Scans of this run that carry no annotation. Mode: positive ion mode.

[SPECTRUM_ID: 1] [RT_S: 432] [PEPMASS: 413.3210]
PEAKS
107.076[0.04]
109.106[0.04]
133.089[0.03]
133.100[0.04]
137.093[0.04]
153.163[0.04]
159.118[0.04]
160.125[0.03]
171.102[0.04]
177.164[0.03]
183.060[0.03]
183.079[0.03]
211.146[0.04]
239.173[0.02]
265.183[0.04]
284.218[0.03]
289.878[0.03]
315.175[0.03]
354.105[0.02]
354.206[0.03]
356.253[0.04]
368.338[0.02]
375.302[0.02]
393.348[0.03]
396.382[0.03]
411.332[0.05]
411.366[0.13]
413.319[1.00]

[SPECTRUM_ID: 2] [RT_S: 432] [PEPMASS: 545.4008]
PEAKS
99.077[0.02]
119.080[0.03]
143.113[0.02]
161.089[0.02]
192.115[0.03]
222.124[0.02]
233.052[0.02]
233.071[0.02]
274.175[0.02]
280.261[0.02]
305.129[0.02]
311.197[0.02]
322.236[0.02]
333.176[0.02]
337.034[0.02]
337.103[0.20]
351.148[0.02]
389.243[0.02]
399.254[0.02]
403.249[0.02]
430.191[0.02]
436.303[0.02]
474.428[0.02]
526.430[0.02]
527.361[0.02]
543.325[0.02]
543.384[0.03]
545.399[1.00]

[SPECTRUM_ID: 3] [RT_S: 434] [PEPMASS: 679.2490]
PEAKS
233.099[0.02]
337.044[0.02]
337.102[0.37]
338.015[0.02]
338.108[0.05]
365.048[0.04]
365.134[1.00]
366.140[0.18]
367.148[0.05]
677.341[0.02]
677.475[0.44]

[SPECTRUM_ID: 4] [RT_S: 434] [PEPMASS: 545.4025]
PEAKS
95.085[0.12]
117.092[0.06]
155.185[0.05]
173.107[0.08]
176.140[0.07]
180.061[0.06]
189.169[0.06]
199.061[0.06]
199.142[0.07]
206.160[0.06]
231.075[0.07]
232.174[0.07]
239.092[0.08]
290.261[0.07]
318.228[0.05]
326.178[0.07]
337.100[0.38]
338.103[0.14]
373.225[0.07]
375.307[0.07]
381.193[0.07]
396.173[0.07]
484.320[0.06]
507.513[0.06]
527.354[0.07]
543.352[0.07]
543.401[0.09]
545.405[1.00]

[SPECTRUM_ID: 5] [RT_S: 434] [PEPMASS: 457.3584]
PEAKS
95.087[0.45]
109.105[1.00]
127.836[0.52]
149.061[0.57]
157.089[0.48]
161.054[0.60]
173.132[0.71]
175.143[0.52]
187.151[0.72]
190.167[0.51]
191.182[0.45]
197.000[0.61]
199.016[0.66]
203.138[0.71]
215.020[0.64]
215.184[0.46]
223.033[0.60]
227.174[0.61]
255.204[0.83]
257.223[0.50]
271.249[0.50]
299.239[0.66]
327.149[0.79]
341.289[0.56]
395.331[0.99]
439.329[0.83]
455.318[0.82]
455.359[0.55]

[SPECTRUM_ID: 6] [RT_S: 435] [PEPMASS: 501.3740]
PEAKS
109.106[0.03]
117.089[0.04]
125.128[0.02]
126.065[0.03]
159.100[0.04]
177.093[0.03]
184.023[0.03]
201.086[0.03]
233.086[0.02]
261.100[0.05]
261.128[0.03]
262.087[0.03]
275.187[0.03]
289.130[0.03]
295.043[0.03]
315.120[0.02]
319.227[0.02]
346.253[0.04]
411.136[0.03]
441.283[0.02]
459.301[0.03]
481.249[0.03]
485.298[0.04]
494.681[0.02]
498.379[0.02]
499.290[0.03]
499.375[0.17]
501.375[1.00]

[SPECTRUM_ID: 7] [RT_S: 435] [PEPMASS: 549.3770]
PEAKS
87.913[0.03]
91.075[0.03]
105.028[0.02]
109.105[0.03]
116.043[0.03]
124.125[0.03]
163.121[0.03]
177.115[0.03]
193.080[0.03]
209.080[0.02]
233.047[0.02]
233.078[0.10]
267.070[0.02]
277.143[0.03]
287.158[0.03]
300.092[0.03]
315.307[0.02]
321.228[0.02]
337.106[0.23]
338.108[0.06]
351.247[0.03]
365.120[0.02]
497.209[0.02]
530.226[0.03]
534.373[0.03]
546.361[0.04]
547.357[0.06]
549.374[1.00]

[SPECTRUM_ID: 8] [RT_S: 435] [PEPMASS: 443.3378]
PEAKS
107.047[0.10]
137.127[0.10]
147.112[0.09]
149.142[0.09]
171.111[0.11]
175.150[0.10]
190.132[0.18]
203.180[0.17]
211.158[0.14]
215.153[0.10]
217.200[0.14]
233.076[0.18]
239.199[0.10]
241.148[0.10]
259.036[0.12]
288.195[0.13]
289.233[0.12]
295.215[0.09]
315.098[0.14]
343.164[0.09]
379.352[0.10]
381.322[0.13]
410.342[0.12]
424.359[0.10]
425.295[0.18]
441.302[0.18]
441.351[0.33]
443.332[1.00]

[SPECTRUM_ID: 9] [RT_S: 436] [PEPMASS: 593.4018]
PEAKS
81.069[0.06]
99.079[0.08]
125.131[0.07]
130.128[0.06]
133.085[0.08]
140.090[0.06]
157.085[0.06]
159.123[0.07]
177.110[0.06]
211.143[0.07]
237.237[0.07]
251.131[0.06]
252.197[0.06]
355.281[0.06]
393.308[0.08]
393.351[0.09]
395.375[0.11]
396.371[0.06]
411.273[0.12]
411.367[0.38]
412.358[0.14]
413.380[0.12]
430.377[0.07]
431.394[0.10]
590.433[0.27]
591.329[0.14]
591.412[0.11]
593.402[1.00]

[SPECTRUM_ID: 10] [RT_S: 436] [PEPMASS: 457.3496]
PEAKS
123.112[0.06]
162.135[0.06]
173.139[0.10]
175.151[0.05]
177.117[0.06]
187.148[0.10]
191.177[0.14]
203.166[0.07]
205.195[0.09]
209.120[0.05]
233.196[0.07]
243.138[0.05]
271.159[0.08]
272.151[0.07]
395.337[0.21]
396.309[0.07]
396.350[0.07]
413.371[0.06]
419.354[0.07]
421.348[0.05]
440.373[0.07]
441.333[0.05]
441.376[0.06]
449.760[0.07]
455.285[0.05]
455.309[0.07]
455.352[0.16]
457.348[1.00]

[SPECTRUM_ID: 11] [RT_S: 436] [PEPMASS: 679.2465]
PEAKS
161.119[0.03]
163.107[0.02]
171.109[0.02]
185.133[0.02]
287.992[0.02]
291.232[0.04]
303.140[0.02]
334.295[0.03]
335.145[0.02]
336.965[0.02]
337.062[0.06]
337.101[0.40]
338.112[0.08]
339.100[0.02]
365.140[1.00]
366.079[0.03]
366.138[0.18]
369.301[0.02]
393.342[0.02]
465.321[0.03]
514.335[0.02]
514.412[0.11]
515.402[0.03]
677.240[0.05]
677.404[0.04]
677.475[0.09]

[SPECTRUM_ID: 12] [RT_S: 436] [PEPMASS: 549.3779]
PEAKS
185.080[0.04]
205.128[0.06]
224.978[0.06]
233.069[0.08]
249.120[0.07]
261.151[0.06]
269.142[0.05]
269.183[0.07]
275.190[0.05]
277.076[0.04]
310.227[0.04]
334.237[0.05]
337.039[0.08]
337.107[0.47]
338.106[0.05]
369.258[0.05]
421.215[0.06]
432.248[0.06]
488.317[0.04]
510.276[0.04]
525.287[0.05]
533.343[0.06]
546.322[0.05]
546.379[0.07]
546.456[0.05]
547.351[0.09]
547.412[0.06]
549.378[1.00]

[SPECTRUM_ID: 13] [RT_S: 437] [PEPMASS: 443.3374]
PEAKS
95.082[0.10]
109.104[0.09]
159.106[0.09]
161.140[0.08]
171.124[0.09]
173.129[0.09]
175.149[0.09]
176.118[0.08]
191.178[0.08]
199.137[0.08]
201.127[0.08]
203.172[0.14]
204.125[0.09]
209.124[0.09]
228.037[0.08]
229.161[0.08]
231.173[0.08]
257.145[0.08]
284.199[0.11]
327.229[0.10]
355.265[0.08]
409.342[0.19]
425.337[0.12]
425.375[0.14]
441.320[0.12]
441.343[0.11]
441.373[0.11]
443.340[1.00]

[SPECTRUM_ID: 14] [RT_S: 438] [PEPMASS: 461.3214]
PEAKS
93.073[0.05]
95.086[0.07]
106.077[0.06]
108.092[0.06]
159.110[0.07]
200.111[0.04]
269.192[0.07]
275.271[0.05]
293.137[0.07]
295.223[0.04]
299.221[0.04]
343.050[0.05]
357.051[0.04]
366.299[0.05]
382.977[0.04]
383.322[0.05]
416.454[0.04]
417.343[0.04]
419.289[0.05]
422.337[0.04]
425.374[0.04]
441.371[0.06]
443.271[0.06]
443.312[0.08]
446.360[0.07]
459.314[0.08]
459.367[0.05]
461.320[1.00]

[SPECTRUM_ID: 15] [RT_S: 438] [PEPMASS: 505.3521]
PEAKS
125.060[0.05]
139.043[0.05]
169.162[0.04]
171.101[0.04]
172.138[0.05]
174.124[0.04]
181.025[0.03]
191.119[0.04]
203.182[0.04]
209.114[0.06]
216.989[0.04]
247.179[0.04]
251.228[0.04]
294.159[0.03]
309.189[0.04]
323.209[0.05]
347.249[0.07]
375.163[0.06]
377.342[0.04]
378.193[0.03]
390.259[0.03]
427.373[0.04]
468.318[0.04]
490.346[0.04]
502.283[0.04]
502.384[0.11]
503.220[0.04]
505.350[1.00]

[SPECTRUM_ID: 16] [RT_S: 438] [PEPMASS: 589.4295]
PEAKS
93.072[0.05]
127.151[0.04]
159.113[0.05]
173.132[0.07]
178.099[0.05]
209.080[0.06]
217.196[0.05]
251.093[0.06]
252.149[0.06]
309.201[0.05]
318.236[0.05]
327.159[0.05]
348.241[0.05]
349.175[0.05]
393.326[0.05]
399.225[0.06]
409.344[0.05]
410.362[0.06]
411.368[0.10]
419.227[0.05]
420.181[0.06]
529.415[0.05]
559.369[0.04]
587.304[0.09]
587.355[0.05]
587.397[0.10]
587.913[0.05]
589.426[1.00]

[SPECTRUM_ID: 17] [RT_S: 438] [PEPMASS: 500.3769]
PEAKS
93.962[0.12]
133.082[0.18]
141.087[0.16]
151.145[0.12]
167.098[0.14]
183.104[0.23]
196.082[0.21]
197.147[0.17]
202.165[0.14]
226.126[0.15]
249.193[0.15]
253.150[0.12]
261.099[0.27]
307.085[0.13]
311.225[0.13]
331.245[0.18]
339.140[0.15]
398.313[0.15]
414.187[0.14]
441.208[0.13]
442.210[0.12]
459.114[0.13]
481.393[0.14]
484.368[0.15]
497.333[0.16]
498.260[0.23]
498.361[0.17]
500.380[1.00]

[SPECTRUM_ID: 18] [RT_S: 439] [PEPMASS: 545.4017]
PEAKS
89.058[0.10]
97.068[0.07]
107.082[0.05]
117.092[0.06]
124.046[0.06]
153.054[0.07]
175.099[0.09]
177.108[0.06]
180.104[0.07]
233.083[0.10]
233.113[0.05]
234.084[0.05]
241.106[0.07]
250.165[0.07]
281.116[0.05]
307.263[0.09]
313.223[0.05]
314.214[0.06]
337.108[0.39]
338.110[0.13]
370.234[0.05]
387.268[0.05]
462.298[0.05]
525.547[0.05]
543.218[0.06]
543.306[0.08]
543.360[0.09]
545.405[1.00]

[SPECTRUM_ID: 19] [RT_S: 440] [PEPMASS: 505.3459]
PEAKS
121.107[0.05]
131.071[0.05]
149.097[0.06]
159.115[0.05]
165.090[0.05]
168.142[0.08]
191.179[0.06]
193.132[0.06]
233.163[0.05]
241.152[0.05]
263.150[0.05]
273.167[0.06]
277.116[0.05]
291.149[0.05]
301.212[0.05]
327.202[0.08]
330.210[0.06]
331.236[0.06]
402.311[0.06]
455.310[0.05]
471.342[0.07]
502.327[0.10]
502.379[0.39]
503.131[0.05]
503.283[0.09]
503.360[0.17]
503.388[0.28]
505.342[1.00]

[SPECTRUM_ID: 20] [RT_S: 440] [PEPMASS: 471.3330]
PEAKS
95.085[0.07]
154.123[0.07]
179.104[0.06]
185.007[0.10]
186.124[0.06]
189.138[0.06]
191.174[0.09]
201.049[0.09]
213.071[0.07]
227.164[0.07]
229.146[0.06]
249.176[0.06]
255.144[0.05]
259.077[0.08]
261.117[0.08]
287.073[0.06]
295.244[0.07]
299.260[0.07]
343.128[0.11]
371.221[0.07]
411.269[0.05]
411.323[0.11]
411.371[0.06]
423.331[0.11]
426.218[0.06]
451.329[0.06]
469.331[0.16]
471.332[1.00]

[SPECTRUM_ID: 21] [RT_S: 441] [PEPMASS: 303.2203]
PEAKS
89.014[0.24]
89.028[0.46]
145.088[1.00]
163.153[0.31]
209.152[0.05]
219.151[0.23]
251.173[0.19]
267.152[0.20]
301.124[0.18]

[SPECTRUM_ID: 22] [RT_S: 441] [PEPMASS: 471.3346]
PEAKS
109.094[0.07]
113.015[0.09]
167.003[0.07]
173.131[0.09]
175.079[0.07]
181.113[0.06]
185.006[0.10]
203.013[0.13]
212.997[0.19]
233.078[0.10]
246.132[0.10]
249.178[0.07]
261.110[0.09]
287.064[0.10]
343.121[0.20]
343.149[0.10]
395.354[0.09]
411.285[0.07]
413.370[0.09]
442.338[0.06]
453.348[0.09]
456.318[0.06]
468.443[0.08]
469.241[0.12]
469.288[0.06]
469.349[0.15]
469.432[0.07]
471.332[1.00]

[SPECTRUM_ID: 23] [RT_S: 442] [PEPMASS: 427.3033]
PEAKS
97.063[0.05]
117.090[0.03]
125.124[0.04]
137.128[0.03]
147.116[0.04]
149.134[0.05]
163.112[0.04]
163.146[0.04]
179.078[0.05]
181.145[0.03]
181.989[0.03]
209.131[0.04]
214.153[0.04]
217.192[0.03]
251.182[0.05]
257.225[0.03]
273.198[0.03]
299.261[0.05]
305.216[0.04]
319.296[0.03]
365.298[0.03]
407.341[0.03]
408.294[0.04]
410.337[0.04]
411.377[0.03]
425.321[0.06]
425.354[0.07]
427.301[1.00]

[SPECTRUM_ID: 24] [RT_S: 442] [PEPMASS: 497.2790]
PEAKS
94.070[0.06]
101.926[0.06]
121.101[0.07]
153.094[0.06]
155.110[0.05]
175.079[0.05]
175.151[0.06]
177.115[0.05]
179.107[0.06]
183.167[0.15]
195.130[0.06]
233.068[0.09]
249.086[0.06]
277.210[0.08]
284.172[0.07]
295.226[0.07]
296.208[0.06]
309.123[0.07]
331.236[0.06]
337.125[0.05]
365.168[0.12]
386.386[0.06]
423.327[0.05]
441.208[0.05]
495.185[0.06]
495.252[0.37]
495.304[0.11]
497.284[1.00]

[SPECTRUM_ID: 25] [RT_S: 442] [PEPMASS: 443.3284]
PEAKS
95.072[0.05]
95.089[0.14]
96.090[0.07]
109.102[0.07]
113.023[0.13]
121.104[0.09]
159.118[0.06]
165.121[0.08]
175.150[0.06]
180.161[0.05]
195.116[0.06]
200.156[0.09]
205.182[0.06]
229.205[0.07]
233.071[0.06]
233.126[0.06]
252.201[0.06]
300.142[0.07]
315.085[0.11]
317.182[0.07]
329.185[0.06]
342.156[0.07]
389.156[0.06]
423.374[0.07]
425.387[0.06]
441.313[0.13]
441.369[0.08]
443.331[1.00]

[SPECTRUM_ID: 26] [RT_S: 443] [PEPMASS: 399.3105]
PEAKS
135.118[0.07]
163.075[0.11]
169.100[0.06]
175.083[0.08]
202.108[0.08]
229.154[0.05]
230.175[0.04]
237.124[0.08]
239.122[0.07]
259.203[0.06]
264.205[0.05]
266.973[0.04]
271.108[0.09]
273.265[0.07]
284.253[0.04]
293.255[0.05]
301.229[0.05]
311.226[0.04]
325.112[0.05]
363.014[0.05]
379.285[0.04]
381.279[0.06]
383.258[0.05]
383.363[0.04]
397.265[0.10]
397.289[0.14]
397.325[0.08]
399.310[1.00]

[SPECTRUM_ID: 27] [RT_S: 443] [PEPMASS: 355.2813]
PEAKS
97.097[0.09]
111.107[0.06]
119.089[0.09]
121.096[0.07]
147.086[0.07]
155.102[0.07]
178.999[0.13]
182.141[0.06]
197.163[0.10]
213.205[0.07]
216.856[0.12]
228.200[0.11]
239.090[0.08]
239.983[0.08]
242.149[0.07]
254.240[0.10]
263.177[0.09]
267.115[0.06]
319.254[0.07]
319.295[0.12]
331.252[0.07]
331.291[0.12]
335.185[0.09]
335.294[0.08]
336.326[0.11]
337.307[0.13]
338.009[0.08]
355.280[1.00]

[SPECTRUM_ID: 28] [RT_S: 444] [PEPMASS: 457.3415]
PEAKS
113.059[0.17]
147.116[0.14]
160.118[0.15]
161.132[0.13]
169.007[0.15]
183.119[0.14]
191.183[0.14]
199.147[0.15]
203.180[0.13]
213.146[0.13]
225.181[0.16]
232.176[0.13]
239.136[0.15]
241.126[0.13]
243.201[0.14]
250.151[0.11]
269.223[0.12]
275.268[0.13]
308.249[0.17]
315.240[0.12]
378.312[0.12]
395.302[0.15]
408.271[0.13]
417.247[0.13]
440.356[0.12]
455.313[0.29]
455.341[0.20]
457.346[1.00]

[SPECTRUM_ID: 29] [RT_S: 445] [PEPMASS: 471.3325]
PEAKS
143.078[0.61]
145.078[0.31]
161.994[0.37]
163.119[0.31]
177.107[0.51]
233.065[0.32]
252.126[0.48]
259.078[0.38]
261.098[0.44]
261.132[0.30]
263.102[0.39]
275.276[0.40]
278.191[0.34]
300.290[0.28]
301.213[0.32]
311.276[0.38]
320.207[0.27]
338.278[0.27]
343.142[0.39]
367.135[0.41]
373.235[0.37]
379.167[0.33]
399.196[0.32]
399.231[0.27]
413.297[0.29]
454.382[0.29]
469.308[0.44]
469.343[1.00]

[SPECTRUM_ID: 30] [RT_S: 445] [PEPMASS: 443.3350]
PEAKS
109.094[0.15]
133.098[0.13]
135.115[0.09]
137.132[0.09]
143.107[0.17]
157.094[0.11]
161.129[0.17]
165.124[0.09]
185.085[0.12]
186.145[0.13]
187.143[0.10]
233.074[0.11]
246.227[0.09]
259.247[0.11]
271.217[0.11]
315.097[0.10]
343.285[0.10]
389.155[0.10]
389.199[0.09]
423.246[0.08]
425.262[0.12]
425.339[0.13]
425.378[0.28]
426.377[0.15]
441.265[0.10]
441.301[0.28]
441.335[0.14]
443.335[1.00]

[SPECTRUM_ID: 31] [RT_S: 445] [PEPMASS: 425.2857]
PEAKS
95.084[0.01]
122.103[0.01]
149.145[0.02]
159.112[0.02]
162.977[0.01]
169.081[0.01]
177.151[0.01]
180.984[0.05]
181.103[0.01]
205.192[0.01]
217.193[0.01]
223.116[0.01]
223.135[0.01]
224.203[0.01]
233.233[0.01]
247.181[0.01]
251.260[0.01]
289.153[0.01]
311.120[0.01]
343.271[0.01]
367.186[0.01]
369.281[0.01]
372.220[0.02]
380.365[0.01]
409.313[0.01]
423.242[0.01]
423.312[0.01]
425.286[1.00]

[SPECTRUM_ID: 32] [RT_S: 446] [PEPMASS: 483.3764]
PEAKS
109.099[0.05]
111.117[0.07]
121.067[0.05]
137.104[0.06]
149.028[0.05]
151.034[0.07]
156.107[0.07]
166.079[0.06]
167.102[0.05]
171.121[0.07]
181.084[0.07]
183.108[0.05]
216.188[0.08]
219.205[0.08]
240.150[0.06]
261.254[0.07]
274.191[0.06]
315.136[0.06]
337.218[0.05]
445.117[0.05]
457.350[0.06]
465.374[0.05]
466.402[0.08]
467.375[0.06]
481.021[0.06]
481.277[0.51]
481.369[0.17]
483.381[1.00]

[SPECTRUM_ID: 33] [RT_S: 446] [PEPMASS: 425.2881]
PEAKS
107.083[0.18]
109.101[0.20]
120.069[0.29]
121.093[0.17]
139.115[0.19]
149.044[0.17]
153.000[0.17]
175.069[0.18]
180.944[0.17]
180.987[0.27]
191.181[0.33]
195.121[0.20]
201.165[0.22]
215.189[0.23]
219.149[0.21]
229.198[0.19]
232.152[0.26]
237.057[0.32]
256.072[0.17]
293.075[0.18]
328.274[0.17]
343.293[0.20]
349.178[0.24]
406.324[0.26]
407.414[0.17]
409.335[0.17]
423.202[0.19]
425.291[1.00]

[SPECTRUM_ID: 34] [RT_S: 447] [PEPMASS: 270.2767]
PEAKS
149.125[0.02]
168.982[0.04]
177.161[0.09]
187.147[0.11]
211.094[0.03]
251.221[0.04]
270.275[1.00]

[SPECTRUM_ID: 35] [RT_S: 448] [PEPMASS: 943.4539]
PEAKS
259.026[0.05]
287.107[0.02]
315.092[0.11]
316.091[0.04]
471.153[0.03]
481.261[0.07]
483.380[0.04]
499.218[0.02]
527.241[0.04]
528.255[0.02]
545.254[0.06]
601.171[0.03]
601.310[1.00]
602.183[0.03]
602.310[0.34]
603.322[0.05]

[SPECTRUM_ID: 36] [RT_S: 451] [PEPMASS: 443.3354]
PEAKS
97.102[0.11]
107.087[0.20]
109.098[0.14]
119.083[0.15]
125.135[0.09]
135.116[0.13]
163.152[0.22]
175.139[0.11]
177.157[0.11]
187.147[0.25]
201.159[0.11]
203.156[0.14]
203.186[0.10]
209.160[0.15]
229.153[0.10]
233.084[0.15]
251.129[0.11]
261.130[0.11]
263.238[0.12]
269.224[0.12]
273.215[0.10]
359.295[0.13]
423.349[0.12]
425.333[0.17]
425.361[0.21]
441.321[0.13]
441.358[0.14]
443.333[1.00]

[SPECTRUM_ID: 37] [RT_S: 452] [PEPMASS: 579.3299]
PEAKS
99.048[0.14]
144.998[0.16]
161.117[0.14]
163.078[0.15]
180.989[0.55]
189.997[0.15]
193.087[0.16]
216.994[0.15]
219.009[0.16]
234.999[0.27]
244.978[0.15]
261.111[0.15]
262.107[0.26]
262.993[1.00]
277.145[0.14]
307.253[0.14]
319.060[0.23]
349.183[0.19]
357.275[0.18]
375.120[0.32]
384.190[0.21]
397.331[0.14]
450.187[0.27]
523.251[0.15]
523.284[0.24]
576.308[0.15]
576.423[0.37]
577.385[0.47]

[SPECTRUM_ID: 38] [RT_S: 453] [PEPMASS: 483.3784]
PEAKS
117.077[0.12]
137.089[0.18]
157.088[0.12]
159.066[0.22]
167.152[0.15]
185.065[0.12]
191.103[0.28]
205.189[0.15]
209.045[0.15]
209.198[0.11]
219.010[0.11]
219.213[0.14]
221.110[0.17]
223.155[0.19]
231.162[0.11]
233.139[0.16]
247.166[0.21]
253.182[0.19]
263.201[0.39]
265.200[0.13]
278.234[0.20]
379.210[0.14]
441.361[0.16]
467.328[0.20]
481.261[0.13]
481.371[0.41]
481.844[0.12]
483.374[1.00]

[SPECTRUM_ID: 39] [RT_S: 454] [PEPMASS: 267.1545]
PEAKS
186.115[1.00]
221.041[0.67]
226.196[0.81]
233.228[0.55]

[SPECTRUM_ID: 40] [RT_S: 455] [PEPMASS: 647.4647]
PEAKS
109.059[0.06]
123.044[0.09]
131.055[0.07]
137.137[0.06]
146.976[0.06]
149.057[0.06]
162.055[0.07]
188.092[0.07]
193.119[0.06]
196.115[0.08]
210.997[0.06]
231.146[0.06]
245.139[0.07]
250.116[0.05]
285.209[0.05]
315.175[0.05]
319.216[0.09]
337.058[0.09]
337.105[0.58]
349.225[0.07]
429.372[0.05]
433.153[0.05]
603.201[0.07]
644.349[0.05]
644.489[0.07]
645.353[0.07]
645.443[0.08]
647.462[1.00]

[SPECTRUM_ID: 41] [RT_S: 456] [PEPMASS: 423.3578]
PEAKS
85.095[0.19]
94.075[0.20]
109.096[0.16]
124.041[0.18]
125.121[0.16]
133.098[0.21]
141.059[0.18]
143.010[0.23]
158.101[0.15]
169.124[0.18]
171.086[0.16]
173.134[0.34]
175.147[0.17]
179.179[0.16]
180.991[0.71]
189.164[0.25]
221.193[0.16]
237.037[0.16]
245.229[0.38]
283.166[0.26]
327.233[0.18]
331.212[0.26]
349.151[0.17]
349.186[0.16]
367.184[0.23]
421.221[0.17]
421.347[0.23]
423.360[1.00]

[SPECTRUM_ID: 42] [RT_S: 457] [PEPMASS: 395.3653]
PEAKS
97.103[0.27]
105.068[0.44]
106.064[0.22]
109.103[0.40]
156.973[0.19]
167.106[0.18]
169.125[0.32]
177.163[0.28]
189.167[0.20]
191.127[0.17]
203.954[0.17]
221.215[0.17]
228.171[0.17]
231.176[0.25]
241.198[0.24]
276.275[0.18]
312.168[0.19]
323.197[0.17]
328.305[0.22]
330.286[0.21]
372.215[0.19]
377.236[0.21]
377.309[0.19]
377.333[0.20]
380.305[0.42]
393.246[0.30]
393.281[0.33]
395.361[1.00]

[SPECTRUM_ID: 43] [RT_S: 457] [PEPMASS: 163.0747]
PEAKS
105.034[0.41]
163.073[1.00]

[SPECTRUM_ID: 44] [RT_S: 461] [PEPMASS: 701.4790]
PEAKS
163.152[0.13]
164.074[0.09]
184.226[0.10]
187.113[0.09]
189.101[0.08]
194.127[0.08]
203.148[0.12]
213.058[0.10]
219.059[0.07]
225.080[0.08]
236.989[0.07]
289.199[0.07]
291.158[0.07]
307.085[0.09]
319.174[0.08]
325.183[0.08]
336.014[0.09]
349.049[0.11]
357.248[0.07]
361.054[0.09]
365.044[0.09]
421.120[0.08]
454.146[0.07]
489.332[0.08]
495.184[0.07]
698.542[0.08]
699.445[0.23]
701.478[1.00]

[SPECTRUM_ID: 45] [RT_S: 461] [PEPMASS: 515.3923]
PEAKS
111.079[0.12]
126.067[0.15]
149.129[0.12]
163.102[0.10]
171.104[0.12]
193.116[0.13]
209.197[0.09]
213.103[0.09]
223.132[0.13]
227.136[0.10]
239.206[0.12]
261.220[0.10]
268.203[0.12]
303.214[0.13]
305.145[0.10]
309.216[0.10]
355.286[0.10]
368.256[0.12]
374.213[0.11]
381.276[0.11]
388.265[0.10]
415.294[0.09]
427.141[0.10]
479.500[0.10]
483.329[0.12]
512.362[0.20]
513.359[0.62]
515.396[1.00]

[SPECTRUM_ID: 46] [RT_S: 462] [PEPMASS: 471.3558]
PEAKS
95.089[0.06]
107.052[0.06]
165.054[0.05]
175.148[0.09]
177.034[0.06]
202.123[0.05]
211.153[0.06]
218.106[0.05]
231.144[0.07]
254.159[0.09]
261.109[0.10]
265.194[0.05]
284.147[0.05]
287.206[0.07]
295.210[0.05]
299.215[0.06]
369.230[0.05]
384.231[0.07]
399.306[0.04]
409.281[0.08]
412.333[0.06]
425.334[0.07]
451.313[0.05]
453.311[0.09]
453.346[0.06]
454.332[0.08]
469.318[0.07]
471.358[1.00]

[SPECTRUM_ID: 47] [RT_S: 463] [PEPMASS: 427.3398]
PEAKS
93.068[0.12]
117.077[0.08]
143.067[0.09]
149.054[0.08]
150.147[0.08]
153.119[0.10]
159.119[0.08]
163.077[0.09]
191.169[0.11]
201.152[0.15]
207.101[0.08]
213.129[0.11]
213.168[0.07]
215.151[0.12]
217.198[0.08]
222.180[0.08]
287.229[0.08]
313.119[0.07]
351.179[0.07]
393.307[0.09]
393.359[0.09]
407.308[0.07]
407.362[0.07]
410.318[0.07]
410.352[0.07]
425.286[0.10]
425.369[0.12]
427.340[1.00]

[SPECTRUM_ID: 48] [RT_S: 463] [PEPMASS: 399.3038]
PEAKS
95.069[0.12]
97.066[0.08]
106.054[0.10]
109.104[0.11]
115.065[0.09]
123.116[0.07]
125.059[0.09]
143.069[0.27]
143.110[0.08]
144.072[0.11]
175.105[0.07]
177.129[0.06]
192.189[0.10]
207.131[0.08]
223.065[0.10]
233.163[0.11]
239.249[0.07]
240.193[0.09]
240.238[0.07]
245.120[0.12]
245.172[0.09]
246.234[0.08]
328.284[0.07]
336.298[0.09]
357.227[0.08]
381.283[0.10]
397.303[0.10]
399.307[1.00]

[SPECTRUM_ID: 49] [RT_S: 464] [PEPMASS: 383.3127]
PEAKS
111.081[0.06]
127.078[0.08]
155.145[0.08]
168.142[0.05]
172.987[0.04]
187.009[0.05]
206.012[0.07]
207.202[0.04]
212.167[0.05]
219.034[0.05]
233.049[0.04]
247.251[0.06]
251.127[0.04]
291.241[0.05]
310.315[0.04]
311.184[0.05]
322.320[0.05]
342.162[0.04]
361.195[0.04]
367.275[0.04]
367.300[0.04]
367.329[0.06]
381.087[0.06]
381.119[0.03]
381.268[0.05]
381.315[0.04]
381.358[0.04]
383.309[1.00]

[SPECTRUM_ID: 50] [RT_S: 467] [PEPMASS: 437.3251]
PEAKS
81.069[0.09]
92.052[0.06]
121.106[0.07]
161.098[0.06]
167.097[0.08]
187.135[0.06]
205.195[0.06]
213.171[0.05]
215.186[0.10]
217.117[0.07]
229.181[0.06]
233.086[0.12]
253.187[0.07]
257.222[0.05]
291.277[0.13]
302.298[0.06]
311.251[0.16]
311.287[0.05]
322.265[0.08]
323.210[0.08]
389.335[0.05]
401.320[0.05]
417.258[0.06]
419.356[0.05]
422.323[0.06]
435.278[0.07]
435.324[0.12]
437.320[1.00]

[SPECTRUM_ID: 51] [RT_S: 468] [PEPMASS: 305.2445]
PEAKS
89.025[0.12]
145.090[0.23]
173.045[0.10]
251.198[0.07]
259.254[0.16]
303.219[0.09]
305.241[1.00]

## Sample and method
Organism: Homo sapiens
Acquired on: maXis
Extract: 80% methanol
Treatment: decomposition of donor body outdoors
Method: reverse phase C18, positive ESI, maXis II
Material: skin swab
Clinical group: deceased
Dataset: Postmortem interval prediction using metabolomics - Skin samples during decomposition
